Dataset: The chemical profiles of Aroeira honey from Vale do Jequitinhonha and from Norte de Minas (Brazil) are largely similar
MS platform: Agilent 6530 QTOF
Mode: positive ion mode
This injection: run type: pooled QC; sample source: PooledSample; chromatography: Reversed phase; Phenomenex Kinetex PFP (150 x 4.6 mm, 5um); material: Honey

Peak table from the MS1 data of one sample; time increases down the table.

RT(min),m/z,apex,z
9.31,319.171,2.9e3,1
9.31,169.076,2.7e3,-
9.31,193.143,1.2e3,-
9.31,158.096,1.1e3,-
9.31,215.082,4.7e3,-
9.31,345.146,1.7e3,-
9.31,264.123,1.2e3,-
9.31,469.136,1.2e3,-
9.31,473.828,1.1e3,-
9.32,381.142,2.5e3,-
9.32,186.149,1.2e3,-
9.32,336.113,1.2e3,-
9.33,289.164,3.2e3,-
9.33,188.071,1.9e3,-
9.33,337.091,1.8e3,-
9.33,204.979,1.1e3,-
9.33,122.968,1.1e3,-
9.34,441.802,1.6e3,-
9.34,112.956,1.3e3,-
9.34,201.121,1.3e3,-
9.34,357.143,1.1e3,-
9.34,335.083,1.1e3,-
9.35,257.133,1.1e3,-
9.36,275.143,1.0e3,-
9.36,381.117,3.9e3,-
9.36,347.123,3.1e3,-
9.36,217.099,2.8e3,-
9.36,351.105,2.7e3,1
9.36,251.015,2.7e3,-
9.36,307.178,2.3e3,-
9.36,389.177,1.9e3,-
9.36,399.125,1.6e3,-
9.36,132.081,1.4e3,-
9.36,163.978,1.4e3,-
9.36,369.149,1.2e3,-
9.36,439.156,1.1e3,-
9.36,136.076,1.1e3,-
9.37,191.003,3.4e3,-
9.37,249.025,3.1e3,-
9.37,421.022,2.0e3,-
